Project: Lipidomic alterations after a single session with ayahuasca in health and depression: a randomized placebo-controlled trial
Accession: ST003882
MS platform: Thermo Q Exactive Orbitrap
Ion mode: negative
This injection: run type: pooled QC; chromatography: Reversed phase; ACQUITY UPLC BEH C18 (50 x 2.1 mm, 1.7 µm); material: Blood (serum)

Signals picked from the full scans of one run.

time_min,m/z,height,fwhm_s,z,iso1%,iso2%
8.39,647.5114,2.0e5,42,-,-,-
8.39,126.9050,1.7e5,35,-,-,-
8.39,227.0927,1.2e5,10,-,-,-
8.40,351.2207,1.8e5,21,-,-,-
8.40,371.1703,1.1e5,7,-,-,-
8.40,283.1918,1.1e5,5,-,-,-
8.41,242.2208,3.0e5,45,-,-,-
8.41,135.0452,2.7e5,10,-,-,-
8.41,257.1396,1.8e5,23,-,-,-
8.41,336.9100,1.8e5,18,-,-,-
8.41,411.3484,1.7e5,47,-,-,-
8.41,474.8533,1.6e5,12,-,-,-
8.41,200.9452,1.2e5,17,-,-,-
8.42,465.0348,3.6e5,4,-,-,-
8.42,465.5676,3.2e5,10,-,-,-
8.42,396.9836,1.4e5,25,-,-,-
8.42,134.8652,1.3e5,19,-,-,-
8.42,378.0593,1.3e5,7,-,-,-
8.44,141.0226,3.0e5,24,-,-,-
8.44,215.1290,1.8e5,54,-,-,-
8.44,327.1806,1.7e5,39,-,-,-
8.44,586.3344,1.7e5,5,-,-,-
8.44,532.2866,1.7e5,6,-,-,-
8.44,640.2654,1.6e5,11,-,-,-
8.44,185.0277,1.6e5,23,-,-,-
8.44,453.3943,1.4e5,8,-,-,-
8.44,529.2698,1.2e5,9,-,-,-
8.44,390.9144,1.2e5,7,-,-,-
8.44,789.6125,1.1e5,13,-,-,-
8.44,845.6750,1.1e5,5,-,-,-
8.45,141.0112,3.1e5,15,-,-,-
8.45,407.2650,2.8e5,48,-,-,-
8.45,141.0614,1.8e5,51,-,-,-
8.45,183.0330,1.6e5,7,-,-,-
8.45,581.4794,1.5e5,7,-,-,-
8.45,345.1555,1.5e5,20,-,-,-
8.46,264.9463,1.4e5,3,-,-,-
8.46,122.0329,1.3e5,12,-,-,-
8.46,157.0058,1.1e5,7,-,-,-
8.46,182.9886,8.7e4,4,-,-,-
8.47,503.2133,3.6e5,7,1,47,-
8.47,506.2431,3.5e5,7,-,-,-
8.47,641.2613,1.6e5,26,-,-,-
8.48,841.5784,1.4e5,12,-,-,-
8.48,141.0920,1.3e5,9,-,-,-
8.48,517.2795,1.3e5,5,-,-,-
8.48,347.1714,1.2e5,7,-,-,-
8.48,173.1182,1.1e5,9,-,-,-
8.50,317.1604,2.1e5,24,-,-,-
8.50,300.2626,2.0e5,17,-,-,-
8.50,196.9943,1.8e5,9,-,-,-
8.50,365.0319,1.6e5,18,-,-,-
8.50,437.0254,1.5e5,16,-,-,-
8.50,357.1914,1.5e5,9,-,-,-
8.50,605.2500,1.4e5,5,-,-,-
8.50,285.1345,1.4e5,7,-,-,-
8.50,495.4421,1.2e5,6,-,-,-
8.50,171.0663,9.6e4,6,-,-,-
8.51,337.2360,3.6e5,43,-,-,-
8.51,391.3058,3.1e5,17,-,-,-
8.51,625.2870,1.9e5,21,-,-,-
8.51,364.9855,1.8e5,8,-,-,-
8.51,209.0045,1.5e5,32,-,-,-
8.51,291.0078,1.4e5,8,-,-,-
8.51,687.5424,1.4e5,9,-,-,-
8.51,387.3296,1.4e5,7,-,-,-
8.51,116.0799,1.3e5,12,-,-,-
8.51,551.3431,1.3e5,6,-,-,-
8.51,364.8892,1.1e5,4,-,-,-
8.51,298.9939,8.7e4,5,-,-,-
8.52,369.3012,2.3e5,39,-,-,-
8.52,358.9457,1.9e5,20,-,-,-
8.52,140.9722,1.7e5,26,-,-,-
8.52,299.1497,1.6e5,28,-,-,-
8.52,412.9514,1.6e5,14,-,-,-
8.52,168.0302,1.3e5,13,-,-,-
8.52,276.9430,1.2e5,12,-,-,-
8.52,176.9809,1.0e5,5,-,-,-
8.53,564.2772,1.3e5,8,-,-,-
8.53,203.9827,1.1e5,14,-,-,-
8.53,213.0154,1.1e5,9,-,-,-
8.55,227.1654,1.7e5,23,-,-,-
8.55,698.3283,1.5e5,14,-,-,-
8.55,311.9015,1.0e5,9,-,-,-
8.56,141.0225,3.5e5,44,-,-,-
8.57,139.0070,2.2e5,12,-,-,-
8.58,522.2387,2.0e5,39,-,-,-
8.58,318.9954,1.8e5,9,-,-,-
8.58,403.2332,1.5e5,4,-,-,-
8.58,186.1134,1.4e5,14,-,-,-
8.58,275.0264,1.3e5,13,-,-,-
8.58,433.3162,1.2e5,8,-,-,-
8.58,117.0558,1.2e5,12,-,-,-
8.58,178.9631,8.8e4,5,-,-,-
8.59,221.0667,2.2e5,6,-,-,-
8.59,203.0293,1.8e5,16,-,-,-
8.59,401.2187,1.6e5,43,-,-,-
8.59,387.3295,1.5e5,11,-,-,-
8.59,301.0108,1.4e5,10,-,-,-
8.59,765.2862,1.3e5,6,-,-,-
8.59,259.1552,1.2e5,10,-,-,-
8.59,359.2079,9.7e4,6,-,-,-
8.61,509.3590,3.3e5,14,-,-,-
8.61,521.2775,3.2e5,7,-,-,-
8.61,840.5761,3.0e5,20,-,-,-
8.61,118.9695,2.6e5,34,-,-,-
8.61,537.4877,2.2e5,20,-,-,-
8.61,437.0255,2.0e5,79,-,-,-
8.61,460.3307,2.0e5,16,-,-,-
8.61,731.4770,1.9e5,6,-,-,-
8.61,257.2397,1.7e5,7,-,-,-
8.61,241.1808,1.5e5,7,-,-,-
8.61,217.1082,1.5e5,18,-,-,-
8.61,390.2954,1.4e5,11,-,-,-
8.61,345.1922,1.4e5,4,-,-,-
8.61,467.2299,1.3e5,5,-,-,-
8.61,116.9285,1.1e5,6,-,-,-
8.62,659.5503,4.3e5,10,1,43,-
8.62,542.3007,3.8e5,15,-,-,-
8.62,141.0110,3.2e5,13,-,-,-
8.62,157.0505,1.3e5,33,-,-,-
8.63,487.2899,2.6e5,57,-,-,-
8.63,242.1762,2.2e5,68,-,-,-
8.63,200.1739,1.8e5,4,-,-,-
8.63,517.2796,1.7e5,11,-,-,-
8.63,203.9907,1.6e5,8,-,-,-
8.63,393.2673,1.3e5,9,-,-,-
8.63,294.1793,1.2e5,11,-,-,-
8.63,149.0607,1.2e5,9,-,-,-
8.63,438.2777,1.2e5,4,-,-,-
8.63,229.1443,1.2e5,8,-,-,-
8.63,224.0234,1.0e5,4,-,-,-
8.63,223.0281,9.2e4,8,-,-,-
8.64,391.3159,3.0e5,41,-,-,-
8.64,285.2708,2.2e5,30,-,-,-
8.64,187.0976,2.2e5,35,-,-,-
8.64,203.9826,2.1e5,13,-,-,-
8.64,605.2509,1.5e5,12,-,-,-
8.64,357.1921,1.2e5,10,-,-,-
8.64,343.1394,9.8e4,7,-,-,-
8.65,185.1183,3.2e5,7,-,-,-
8.65,396.9835,1.8e5,8,-,-,-
8.65,156.9441,1.7e5,15,-,-,-
8.65,113.0608,1.3e5,38,-,-,-
8.65,300.0812,1.3e5,45,-,-,-
8.65,182.9887,1.1e5,6,-,-,-
8.67,676.2921,2.1e5,16,-,-,-
8.67,466.5796,2.0e5,60,-,-,-
8.67,434.8607,1.9e5,17,-,-,-
8.67,200.9453,1.6e5,15,-,-,-
8.67,336.9643,1.6e5,15,-,-,-
8.67,529.2695,1.5e5,6,-,-,-
8.67,625.2352,1.4e5,4,-,-,-
8.67,225.1134,1.3e5,6,-,-,-
8.67,375.1667,1.2e5,8,-,-,-
8.68,116.2039,1.8e5,57,-,-,-
8.68,282.2522,1.7e5,15,-,-,-
8.68,549.2953,1.6e5,11,-,-,-
8.68,259.1192,1.3e5,6,-,-,-
8.69,325.3114,3.6e5,26,-,-,-
8.69,835.5349,3.4e5,4,1,48,-
8.69,621.2076,2.3e5,48,-,-,-
8.69,227.1289,1.6e5,9,-,-,-
8.69,187.1339,1.2e5,12,-,-,-
8.70,417.3408,2.7e5,75,-,-,-
8.70,202.0296,2.4e5,6,-,-,-
8.70,694.2481,2.1e5,17,-,-,-
8.70,434.9327,2.0e5,31,-,-,-
8.70,270.2522,1.9e5,40,-,-,-
8.70,178.0954,1.9e5,9,-,-,-
8.70,255.9489,1.7e5,24,-,-,-
8.70,415.2330,1.4e5,9,-,-,-
8.70,476.9847,1.3e5,9,-,-,-
8.72,375.2936,3.9e5,37,-,-,-
8.72,217.0138,3.2e5,15,-,-,-
8.72,168.0196,1.7e5,7,-,-,-
8.72,301.1294,1.3e5,10,-,-,-
8.72,197.3093,8.3e4,9,-,-,-
8.73,224.9929,1.8e5,43,-,-,-
8.73,243.1602,1.8e5,12,-,-,-
8.73,487.2095,1.5e5,7,-,-,-
8.73,354.0142,1.3e5,5,-,-,-
8.73,301.0776,1.3e5,6,-,-,-
8.74,484.2646,3.4e5,46,-,-,-
8.74,372.3040,3.3e5,5,-,-,-
8.74,515.2813,2.6e5,40,-,-,-
8.74,319.0338,2.2e5,33,-,-,-
8.74,525.3301,2.0e5,28,-,-,-
8.74,267.2328,2.0e5,6,-,-,-
8.74,257.1396,1.8e5,14,-,-,-
8.74,298.1565,1.4e5,17,-,-,-
8.74,169.0169,1.1e5,7,-,-,-
8.75,717.4623,2.4e5,35,-,-,-
8.75,522.2387,2.0e5,10,-,-,-
8.75,913.5573,1.8e5,7,-,-,-
8.75,100.9336,1.8e5,19,-,-,-
8.75,201.0768,1.5e5,28,-,-,-
8.75,453.3943,1.5e5,6,-,-,-
8.75,694.3033,1.3e5,5,-,-,-
8.75,126.9871,1.2e5,12,-,-,-
8.75,217.0904,1.1e5,7,-,-,-
8.76,545.2845,4.2e5,21,-,-,-
8.76,423.3842,3.4e5,25,-,-,-
8.76,621.2991,2.8e5,9,-,-,-
8.76,544.2312,2.6e5,29,-,-,-
8.76,633.4941,2.3e5,5,-,-,-
8.76,495.3179,2.3e5,6,-,-,-
8.76,853.5356,2.1e5,6,-,-,-
8.76,271.2282,2.1e5,16,-,-,-
8.76,377.0035,2.0e5,43,-,-,-
8.76,558.3031,2.0e5,9,-,-,-
8.76,463.2935,1.9e5,34,-,-,-
8.76,687.5422,1.8e5,6,-,-,-
8.76,691.3392,1.6e5,12,-,-,-
8.76,194.9885,1.6e5,9,-,-,-
8.76,509.3341,1.5e5,15,-,-,-
8.76,561.3252,1.3e5,10,-,-,-
8.76,141.0625,1.3e5,7,-,-,-
8.78,463.3284,2.4e5,34,-,-,-
8.78,441.0181,1.6e5,14,-,-,-
8.78,116.4532,1.4e5,55,-,-,-
8.78,449.0992,1.4e5,10,-,-,-
8.78,224.0234,1.2e5,9,-,-,-
8.79,217.0135,3.4e5,11,-,-,-
8.79,180.0667,2.4e5,42,-,-,-
8.79,793.5681,2.2e5,14,-,-,-
8.79,300.0808,1.9e5,9,-,-,-
8.79,329.1607,1.9e5,35,-,-,-
8.79,287.0447,1.8e5,35,-,-,-
8.79,291.0078,1.7e5,23,-,-,-
8.79,545.0139,1.5e5,13,-,-,-
8.79,200.1737,1.2e5,6,-,-,-
8.80,495.3368,4.1e5,25,-,-,-
8.80,517.2663,3.8e5,6,-,-,-
8.80,465.5831,3.6e5,9,-,-,-
8.80,274.9621,2.5e5,16,-,-,-
8.80,203.0296,2.2e5,25,-,-,-
8.80,330.8930,2.1e5,17,-,-,-
8.80,356.9648,1.6e5,17,-,-,-
8.80,215.1652,1.2e5,9,-,-,-
8.80,280.2362,1.2e5,4,-,-,-
8.81,336.9101,1.9e5,27,-,-,-
8.81,665.3169,1.8e5,9,-,-,-
8.81,327.1452,1.4e5,5,-,-,-
8.81,112.0016,1.4e5,12,-,-,-
8.82,509.3529,3.8e5,18,-,-,-
8.82,137.0274,3.5e5,9,-,-,-
8.82,412.9509,2.2e5,7,-,-,-
8.82,479.3059,2.1e5,25,-,-,-
8.82,370.8692,1.7e5,15,-,-,-
8.82,162.0197,1.6e5,13,-,-,-
8.82,428.9153,1.4e5,5,-,-,-
8.83,387.2029,1.5e5,6,-,-,-
8.83,241.1446,1.4e5,39,-,-,-
8.83,270.2524,1.4e5,14,-,-,-
8.85,693.2472,3.9e5,43,-,-,-
8.85,621.2622,2.5e5,37,-,-,-
8.85,465.2536,2.5e5,9,-,-,-
8.85,297.2800,2.4e5,58,-,-,-
8.85,460.3306,2.3e5,11,-,-,-
8.85,209.9691,1.6e5,10,-,-,-
8.85,741.2961,1.4e5,10,-,-,-
8.85,545.2280,1.3e5,8,-,-,-
8.86,855.5926,2.9e5,21,-,-,-
8.86,408.2864,1.9e5,18,-,-,-
8.86,418.9138,1.9e5,50,-,-,-
8.86,343.1759,1.3e5,10,-,-,-
8.86,677.2904,1.3e5,9,-,-,-
8.87,141.0109,3.2e5,11,-,-,-
8.87,285.2072,1.7e5,38,-,-,-
8.87,318.9955,1.5e5,12,-,-,-
8.87,173.0820,1.5e5,4,-,-,-
8.88,480.3252,3.7e5,75,-,-,-
8.88,605.2504,1.9e5,19,-,-,-
8.88,378.0592,1.5e5,11,-,-,-
8.88,243.1603,1.4e5,18,-,-,-
8.88,354.0142,1.3e5,4,-,-,-
8.88,466.0491,1.1e5,6,-,-,-
8.90,227.1655,1.5e5,5,-,-,-
8.90,356.9648,1.3e5,4,-,-,-
8.91,693.3017,2.6e5,27,-,-,-
8.91,548.2586,1.9e5,11,-,-,-
8.91,766.2868,1.8e5,9,-,-,-
8.91,174.9925,1.6e5,19,-,-,-
8.91,364.9858,1.6e5,12,-,-,-
8.91,306.0268,1.2e5,6,-,-,-
8.92,637.3056,2.1e5,43,-,-,-
8.92,245.9970,1.9e5,9,-,-,-
8.92,127.0400,1.8e5,33,-,-,-
8.92,200.9452,1.8e5,6,-,-,-
8.92,625.2872,1.7e5,14,-,-,-
8.92,476.9851,1.7e5,14,-,-,-
8.92,248.0799,1.6e5,6,-,-,-
8.92,301.0108,1.5e5,6,-,-,-
8.92,313.2388,9.6e4,6,-,-,-
8.93,548.2974,2.7e5,27,-,-,-
8.93,411.3486,1.5e5,9,-,-,-
8.93,407.1866,1.4e5,14,-,-,-
8.94,202.0295,3.1e5,9,-,-,-
8.94,216.9945,3.1e5,7,-,-,-
8.94,331.1399,2.0e5,14,-,-,-
8.94,257.1032,1.5e5,47,-,-,-
8.94,327.2539,1.5e5,22,-,-,-
8.94,213.1135,1.3e5,8,-,-,-
8.95,454.2918,3.6e5,13,-,-,-
8.95,519.3496,2.3e5,30,-,-,-
8.95,465.3707,2.0e5,6,-,-,-
8.95,371.1702,1.9e5,9,-,-,-
8.97,465.5674,3.9e5,35,-,-,-
8.97,563.2760,2.7e5,28,-,-,-
8.97,140.9722,1.6e5,66,-,-,-
8.97,361.0119,1.5e5,6,-,-,-
8.97,241.1448,1.4e5,7,-,-,-
8.97,182.9886,1.2e5,8,-,-,-
8.98,217.0139,3.3e5,11,-,-,-
8.98,141.0241,2.8e5,4,-,-,-
8.98,525.3094,2.7e5,38,-,-,-
8.98,285.2709,2.3e5,20,-,-,-
8.98,441.0183,2.1e5,75,-,-,-
8.98,271.2284,2.0e5,12,-,-,-
8.98,581.5158,1.8e5,6,-,-,-
8.98,681.3022,1.8e5,46,-,-,-
8.98,403.2332,1.7e5,11,-,-,-
8.98,300.0812,1.6e5,9,-,-,-
8.98,122.0329,1.1e5,7,-,-,-
8.98,171.0663,9.9e4,5,-,-,-
8.99,888.5681,4.3e5,2,-,-,-
8.99,465.5815,3.8e5,18,-,-,-
8.99,602.3102,3.7e5,87,-,-,-
8.99,126.9050,1.8e5,23,-,-,-
8.99,116.5793,1.7e5,62,-,-,-
8.99,298.1564,1.5e5,5,-,-,-
8.99,229.1445,1.5e5,6,-,-,-
8.99,457.9985,1.4e5,4,-,-,-
8.99,392.9046,1.3e5,7,-,-,-
8.99,585.2775,1.2e5,5,-,-,-
9.00,465.3612,4.0e5,59,-,-,-
9.00,257.1397,1.6e5,10,-,-,-
9.00,628.3432,1.6e5,9,-,-,-
9.00,390.9142,1.4e5,7,-,-,-
9.00,445.2434,1.4e5,10,-,-,-
9.00,196.9944,1.3e5,7,-,-,-
9.00,227.1289,1.3e5,9,-,-,-
9.02,548.2582,2.4e5,15,-,-,-
9.02,647.5113,1.9e5,9,-,-,-
9.03,887.5650,3.6e5,7,-,-,-
9.03,387.0259,3.1e5,46,-,-,-
9.03,665.3167,2.0e5,9,-,-,-
9.03,466.2652,1.9e5,9,-,-,-
9.03,345.1556,1.6e5,21,-,-,-
9.03,112.9821,1.4e5,10,-,-,-
9.04,466.3373,3.5e5,15,-,-,-
9.04,215.1290,1.5e5,15,-,-,-
9.04,178.0955,1.3e5,11,-,-,-
9.05,548.3145,2.6e5,17,-,-,-
9.05,185.0277,2.3e5,23,-,-,-
9.05,415.2341,2.0e5,9,-,-,-
9.05,577.5214,1.6e5,10,-,-,-
9.05,522.2388,1.5e5,12,-,-,-
9.05,134.8652,1.2e5,7,-,-,-
9.06,854.5925,4.0e5,17,-,-,-
9.06,116.3283,2.7e5,63,-,-,-
9.06,793.5682,2.7e5,10,-,-,-
9.06,698.3292,2.3e5,35,-,-,-
9.06,803.2622,2.0e5,9,-,-,-
9.06,629.3393,1.9e5,17,-,-,-
9.06,565.2682,1.8e5,4,-,-,-
9.06,816.5763,1.8e5,7,-,-,-
9.06,364.9858,1.7e5,19,-,-,-
9.06,517.2799,1.6e5,32,-,-,-
9.06,845.6746,1.5e5,10,-,-,-
9.06,159.1026,1.1e5,7,-,-,-
9.08,775.6143,4.1e5,4,-,-,-
9.08,216.9922,3.9e5,35,-,-,-
9.08,582.3767,3.8e5,7,-,-,-
9.08,595.2763,3.3e5,37,-,-,-
9.08,434.8607,2.0e5,7,-,-,-
9.08,199.1339,1.8e5,9,-,-,-
9.08,763.5959,1.6e5,10,-,-,-
9.08,617.2681,1.3e5,12,-,-,-
9.08,155.1077,1.2e5,18,-,-,-
9.08,116.0799,1.1e5,10,-,-,-
9.08,412.9510,1.1e5,6,-,-,-
9.09,731.4773,2.4e5,14,-,-,-
9.09,508.4804,2.1e5,22,-,-,-
9.09,217.0899,1.5e5,20,-,-,-
9.09,217.1081,1.5e5,17,-,-,-
9.09,156.9441,1.4e5,11,-,-,-
9.09,241.1811,1.4e5,8,-,-,-
9.09,315.1813,1.3e5,7,-,-,-
9.09,245.1032,1.2e5,6,-,-,-
9.09,418.3256,9.7e4,4,-,-,-
9.10,465.0459,3.6e5,7,-,-,-
9.10,586.3338,2.6e5,27,-,-,-
9.10,845.6113,1.7e5,4,-,-,-
9.10,224.0233,1.5e5,10,-,-,-
9.10,461.2403,1.2e5,18,-,-,-
9.10,225.1135,1.1e5,8,-,-,-
9.11,694.2481,2.2e5,22,-,-,-
9.11,473.2823,2.1e5,8,-,-,-
